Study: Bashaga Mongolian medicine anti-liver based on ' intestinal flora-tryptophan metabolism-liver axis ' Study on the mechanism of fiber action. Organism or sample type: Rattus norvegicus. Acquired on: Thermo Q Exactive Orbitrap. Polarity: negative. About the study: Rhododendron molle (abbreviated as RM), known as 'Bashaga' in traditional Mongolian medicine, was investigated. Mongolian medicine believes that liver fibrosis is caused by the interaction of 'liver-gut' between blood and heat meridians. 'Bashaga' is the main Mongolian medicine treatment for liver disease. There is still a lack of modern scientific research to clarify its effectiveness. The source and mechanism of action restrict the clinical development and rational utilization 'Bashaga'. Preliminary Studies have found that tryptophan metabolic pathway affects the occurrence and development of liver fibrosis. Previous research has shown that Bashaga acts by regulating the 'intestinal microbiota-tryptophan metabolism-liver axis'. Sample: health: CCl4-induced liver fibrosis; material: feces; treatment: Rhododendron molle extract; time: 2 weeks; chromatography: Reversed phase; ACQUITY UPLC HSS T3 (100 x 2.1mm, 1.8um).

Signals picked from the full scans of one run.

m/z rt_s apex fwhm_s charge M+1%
609.473 615 8.4e4 9 - -
225.222 615 6.9e4 13 - -
229.916 615 4.3e4 19 - -
443.301 615 4.2e4 13 - -
352.286 615 4.1e4 13 - -
353.231 617 5.2e5 11 1 26
385.169 617 5.1e5 11 1 23
340.285 617 3.1e5 13 1 26
457.332 617 1.9e5 11 - -
370.221 617 1.5e5 9 - -
521.382 617 8.8e4 36 - -
340.171 617 8.5e4 13 - -
368.166 617 7.7e4 6 - -
440.211 617 5.7e4 17 - -
535.309 617 5.7e4 11 - -
487.273 617 4.6e4 21 - -
115.952 617 3.0e4 19 - -
473.327 620 6.0e5 8 - -
473.291 620 1.6e5 8 - -
421.218 620 8.7e4 13 - -
557.257 620 6.1e4 13 - -
541.318 620 5.8e4 15 - -
286.884 620 3.5e4 15 - -
200.851 620 3.5e4 26 - -
700.906 620 2.4e4 36 - -
184.915 622 1.6e5 85 - -
415.321 622 1.0e5 6 - -
237.061 622 1.0e5 71 - -
342.873 622 6.8e4 34 - -
411.384 622 5.6e4 43 - -
115.914 622 5.6e4 19 - -
353.200 622 4.4e4 19 - -
199.911 622 4.2e4 23 - -
378.753 622 4.1e4 38 - -
117.930 622 3.3e4 58 - -
412.104 624 2.8e5 8 - -
325.132 624 2.6e5 8 - -
181.071 624 2.2e5 79 - -
346.101 624 2.2e5 11 - -
463.285 624 2.0e5 11 - -
142.928 624 1.8e5 34 - -
356.130 624 1.8e5 11 - -
473.363 624 1.6e5 8 1 47
495.039 624 1.5e5 13 - -
461.364 624 1.3e5 11 - -
221.081 624 1.1e5 49 - -
329.028 624 1.1e5 19 - -
257.846 624 1.0e5 51 - -
540.216 624 1.0e5 15 - -
762.533 624 1.0e5 38 - -
339.127 624 9.6e4 8 - -
160.935 624 9.0e4 15 - -
573.289 624 8.6e4 6 - -
554.322 624 6.8e4 13 - -
539.339 624 6.3e4 17 - -
106.040 624 5.3e4 11 - -
328.052 624 5.1e4 19 - -
511.346 624 4.9e4 32 - -
356.047 624 4.9e4 13 - -
714.471 624 4.7e4 9 - -
115.887 624 4.2e4 17 - -
527.304 624 2.7e4 26 - -
519.073 624 2.6e4 13 - -
303.030 624 2.5e4 19 - -
118.926 626 4.8e5 19 1 4
116.923 626 1.5e5 28 - -
174.001 626 7.0e4 45 - -
316.779 626 6.4e4 28 - -
427.179 626 6.3e4 26 - -
601.479 626 5.7e4 15 - -
417.210 626 5.6e4 28 - -
248.922 626 5.1e4 15 - -
207.102 626 5.1e4 11 - -
116.962 626 4.9e4 58 - -
268.779 626 4.6e4 58 - -
112.984 628 5.8e5 19 - -
338.270 628 5.0e5 17 1 19
256.846 628 3.8e5 51 - -
493.294 628 3.4e5 49 1 30
663.357 628 2.1e5 24 - -
715.390 628 1.4e5 11 - -
115.915 628 1.3e5 36 - -
431.316 628 1.3e5 26 - -
238.835 628 7.6e4 26 - -
609.473 628 7.6e4 11 - -
191.107 628 7.3e4 9 - -
338.761 628 7.2e4 26 - -
747.378 628 6.5e4 15 - -
584.489 628 6.0e4 21 - -
157.970 628 5.6e4 13 - -
306.823 628 5.4e4 45 - -
115.925 628 5.0e4 38 - -
467.312 628 4.6e4 32 - -
551.304 628 4.3e4 11 - -
469.913 628 4.1e4 15 - -
306.919 628 4.1e4 45 - -
217.853 630 2.0e5 45 - -
378.301 630 1.4e5 8 - -
347.226 630 9.9e4 36 - -
497.257 630 6.9e4 15 - -
218.852 630 6.7e4 28 - -
295.923 630 6.2e4 30 - -
477.304 630 5.5e4 19 - -
202.857 630 5.1e4 17 - -
614.499 630 5.0e4 15 - -
513.289 630 4.1e4 41 - -
101.932 632 3.6e5 32 - -
425.164 632 1.5e5 9 - -
116.893 632 6.2e4 49 - -
116.933 632 4.9e4 40 - -
102.955 632 4.8e4 41 - -
284.841 634 1.6e5 53 1 26
214.859 634 1.0e5 49 - -
397.169 634 1.0e5 11 - -
447.348 634 1.0e5 9 - -
115.953 634 6.2e4 56 - -
323.259 634 5.8e4 13 - -
294.183 634 4.7e4 23 - -
475.288 634 3.9e4 28 - -
282.941 634 3.7e4 17 - -
388.286 637 3.9e5 6 1 24
433.332 637 3.0e5 9 - -
355.322 637 2.2e5 21 1 25
475.252 637 1.8e5 13 - -
427.215 637 1.3e5 6 - -
511.309 637 1.2e5 21 - -
553.320 637 1.1e5 36 - -
495.315 637 9.5e4 45 - -
439.249 637 8.8e4 28 - -
778.566 637 7.1e4 13 - -
664.360 637 7.1e4 26 - -
323.813 637 6.9e4 15 - -
369.174 637 6.7e4 36 - -
631.490 637 6.7e4 30 - -
401.925 637 5.2e4 26 - -
533.052 637 4.9e4 30 - -
364.982 637 4.4e4 30 - -
240.023 637 4.2e4 13 - -
452.923 637 4.2e4 36 - -
235.844 637 3.9e4 15 - -
427.298 639 4.9e5 9 1 44
137.023 639 1.9e5 70 - -
193.086 639 9.9e4 24 - -
223.840 639 8.2e4 19 - -
416.338 639 6.9e4 11 - -
359.863 639 5.5e4 30 - -
467.299 639 5.1e4 51 - -
465.268 639 4.9e4 17 - -
550.282 639 2.7e4 45 - -
355.158 641 4.7e5 32 1 22
333.938 641 1.2e5 47 - -
531.055 641 3.1e4 15 - -
291.876 641 2.8e4 21 - -
163.111 643 6.0e5 6 - -
383.189 643 2.5e5 41 1 20
267.928 643 2.2e5 51 - -
381.174 643 2.0e5 36 1 16
454.227 643 1.8e5 9 1 20
590.450 643 1.0e5 26 - -
253.144 643 9.8e4 21 - -
197.962 643 9.2e4 64 - -
422.288 643 8.3e4 6 - -
561.288 643 7.4e4 13 - -
363.987 643 6.9e4 11 - -
418.915 643 4.2e4 13 - -
543.335 643 3.9e4 17 - -
515.247 643 2.7e4 38 - -
441.268 645 3.9e5 21 1 31
426.301 645 2.9e5 9 - -
429.195 645 2.4e5 13 - -
416.316 645 6.6e4 9 - -
587.431 645 5.8e4 36 - -
489.301 645 4.9e4 15 - -
302.957 645 4.8e4 13 - -
466.308 647 3.3e5 208 - -
352.286 647 3.2e5 17 1 20
488.136 647 2.8e5 11 - -
438.120 647 1.0e5 11 1 24
389.306 647 8.0e4 15 - -
463.289 647 6.3e4 9 - -
381.338 647 6.2e4 13 - -
714.471 647 4.9e4 15 - -
251.092 647 4.7e4 24 - -
254.852 647 4.7e4 57 - -
118.926 649 4.7e5 15 - -
461.364 649 2.9e5 15 1 32
118.931 649 1.6e5 81 - -
285.967 649 1.3e5 62 - -
351.148 649 9.6e4 9 - -
274.886 649 9.0e4 24 - -
263.985 649 7.9e4 17 - -
185.968 649 6.4e4 39 - -
763.537 649 6.0e4 19 - -
461.328 649 5.7e4 11 - -
426.120 652 4.2e5 9 1 31
339.148 652 2.8e5 6 - -
386.273 652 1.9e5 6 - -
492.242 652 1.6e5 11 - -
194.905 652 1.6e5 58 - -
509.055 652 1.5e5 15 - -
393.320 652 1.1e5 9 - -
360.116 652 1.0e5 6 - -
100.925 652 5.5e4 26 - -
407.188 652 3.0e4 24 - -
411.221 654 5.2e5 15 1 26
481.299 654 4.9e5 32 1 34
115.915 654 2.3e5 36 - -
116.932 654 1.5e5 103 - -
473.364 654 1.0e5 13 - -
469.257 654 9.7e4 28 - -
279.009 654 9.6e4 45 - -
116.024 654 7.7e4 17 - -
573.289 654 6.5e4 13 - -
115.887 654 6.4e4 19 - -
443.302 654 6.3e4 6 - -
727.620 654 5.2e4 28 - -
146.962 654 4.0e4 17 - -
273.038 654 3.0e4 21 - -
265.056 654 2.8e4 28 - -
455.317 656 4.7e5 11 - -
195.997 656 2.6e5 62 - -
301.033 656 2.1e5 19 - -
160.934 656 1.5e5 17 - -
116.931 656 1.3e5 71 - -
671.437 656 1.2e5 13 - -
506.291 656 8.8e4 26 - -
715.464 656 8.8e4 15 - -
321.043 656 8.1e4 17 - -
604.507 656 8.0e4 11 - -
116.961 656 7.7e4 41 - -
469.331 656 7.0e4 9 - -
385.168 656 6.8e4 9 - -
588.470 656 3.2e4 66 - -
207.102 656 2.7e4 15 - -
631.526 658 4.8e5 19 1 35
455.210 658 4.6e5 6 - -
299.259 658 3.9e5 9 - -
521.294 658 3.6e5 28 1 44
398.132 658 3.6e5 6 - -
248.960 658 3.0e5 64 - -
614.536 658 2.2e5 24 1 17
439.379 658 2.2e5 21 1 25
395.153 658 2.0e5 6 - -
383.316 658 2.0e5 11 - -
316.948 658 1.9e5 21 - -
178.843 658 1.9e5 24 - -
589.447 658 1.8e5 56 - -
602.240 658 1.7e5 6 - -
627.410 658 1.7e5 9 - -
329.028 658 1.4e5 26 - -
353.954 658 1.3e5 32 - -
495.278 658 1.3e5 19 - -
209.066 658 1.3e5 24 - -
609.473 658 1.2e5 19 - -
583.385 658 1.2e5 15 - -
547.070 658 1.2e5 11 - -
180.972 658 1.2e5 73 - -
431.193 658 1.1e5 13 - -
115.886 658 1.1e5 43 - -
136.025 658 1.1e5 9 - -
370.944 658 1.0e5 49 - -
279.233 658 1.0e5 9 - -
356.047 658 9.7e4 32 - -
574.451 658 7.9e4 34 - -
425.258 658 7.5e4 11 - -
384.935 658 7.5e4 11 - -
539.304 658 7.0e4 26 - -
449.294 658 4.3e4 54 - -
235.100 658 4.0e4 39 - -
128.011 658 3.8e4 17 - -
303.030 658 3.3e4 26 - -
183.933 658 3.0e4 36 - -
142.923 658 2.9e4 56 - -
326.188 658 2.7e4 39 - -
458.294 660 2.7e5 6 - -
429.194 660 2.2e5 9 - -
689.535 660 2.0e5 9 - -
328.052 660 9.9e4 34 - -
225.908 660 2.5e4 30 - -
531.241 662 4.1e5 9 - -
115.915 662 2.4e5 39 - -
339.148 662 2.3e5 9 - -
543.330 662 1.4e5 6 - -
771.644 662 7.4e4 15 - -
533.292 662 7.3e4 58 - -
216.944 662 7.0e4 26 - -
346.997 662 7.0e4 11 - -
601.480 662 6.9e4 15 - -
418.916 662 6.3e4 19 - -
757.630 662 3.6e4 21 - -
515.247 662 3.4e4 9 - -
417.337 665 4.6e5 21 1 19
365.236 665 2.4e5 24 - -
457.317 665 1.8e5 19 1 30
180.839 665 1.1e5 28 - -
350.928 665 8.4e4 34 - -
117.018 665 5.5e4 39 - -
468.331 665 5.5e4 9 - -
463.343 665 5.2e4 13 - -
129.975 667 5.7e5 118 - -
354.301 667 4.7e5 9 - -
433.333 667 2.6e5 9 - -
119.946 667 2.3e5 103 - -
437.236 667 2.0e5 13 1 28
399.184 667 1.2e5 9 - -
463.379 667 1.0e5 19 - -
748.930 667 5.3e4 36 - -
209.918 667 4.7e4 6 - -
199.911 667 4.4e4 19 - -
128.034 667 4.3e4 24 - -
523.308 667 3.5e4 21 - -
381.174 669 1.3e5 17 - -
265.951 669 1.0e5 77 - -
121.943 669 7.9e4 54 - -
220.846 669 5.0e4 24 - -
204.924 669 4.5e4 34 - -
724.908 669 3.9e4 19 - -
467.283 671 2.0e5 32 1 42
233.154 671 1.1e5 28 - -
412.289 671 1.1e5 13 - -
116.024 671 6.3e4 30 - -
557.457 671 5.3e4 17 - -
387.935 671 4.7e4 24 - -
171.946 671 2.9e4 26 - -
591.463 673 3.2e5 28 1 39
461.364 673 2.5e5 15 - -
286.884 673 9.8e4 26 - -
643.526 673 8.0e4 13 - -
613.444 673 6.6e4 28 - -
763.537 673 4.2e4 24 - -
761.521 673 3.2e4 34 - -
145.050 673 2.9e4 24 - -
499.310 675 3.4e5 30 1 28
367.158 675 2.9e5 9 1 10
367.264 675 1.3e5 9 - -
479.283 675 1.2e5 34 1 22
561.288 675 1.2e5 9 - -
178.839 675 9.3e4 41 - -
202.906 675 8.9e4 26 - -
223.840 675 8.6e4 34 - -
754.655 675 6.7e4 17 - -
535.273 675 5.7e4 11 - -
295.923 675 5.5e4 28 - -
313.238 677 1.9e5 9 - -
248.922 677 7.5e4 13 - -
567.463 680 3.9e5 9 - -
490.151 680 8.3e4 9 - -
282.941 680 5.1e4 34 - -
463.343 682 4.9e5 9 1 35
517.263 682 4.2e5 11 - -
222.840 682 3.3e5 39 - -
602.240 682 1.8e5 9 - -
485.325 682 1.8e5 9 - -
700.907 682 6.1e4 34 - -
353.201 682 4.7e4 32 - -
764.901 682 4.7e4 19 - -
511.310 684 4.8e5 24 1 29
146.921 684 2.2e5 54 - -
324.254 684 8.6e4 11 - -
429.337 684 7.0e4 11 - -
543.336 684 7.0e4 13 - -
408.791 684 5.7e4 11 - -
244.848 684 5.3e4 17 - -
380.317 686 2.5e5 15 1 30
669.509 686 1.9e5 9 1 42
269.212 686 8.8e4 11 - -
532.925 686 6.5e4 11 - -
367.918 686 5.5e4 13 - -
238.835 686 5.2e4 15 - -
471.332 686 4.3e4 22 - -
201.858 688 4.0e5 36 - -
468.242 688 1.9e5 15 1 33
371.861 688 1.1e5 26 - -
456.839 688 1.0e5 9 - -
174.001 688 7.6e4 26 - -
125.928 688 6.7e4 13 - -
484.834 688 6.2e4 9 - -
202.857 690 1.3e5 28 - -
310.842 690 1.1e5 15 - -
323.813 690 8.4e4 24 - -
471.263 690 6.1e4 13 - -
328.810 690 2.6e4 28 - -
289.902 690 2.5e4 24 - -
155.865 692 1.2e5 19 - -
150.888 692 1.0e5 34 - -
197.807 692 8.4e4 23 - -
467.313 692 7.8e4 9 - -
313.239 692 7.7e4 13 - -
231.899 692 4.4e4 15 - -
332.932 692 2.9e4 15 - -
374.880 692 2.8e4 28 - -
186.933 692 2.5e4 30 - -
299.259 694 3.6e5 13 1 19
513.320 694 1.8e5 13 - -
235.820 694 1.2e5 15 - -
167.836 694 9.9e4 15 - -
255.791 694 8.7e4 28 - -
169.833 694 7.7e4 21 - -
625.516 694 6.1e4 17 - -
757.629 694 6.0e4 43 - -
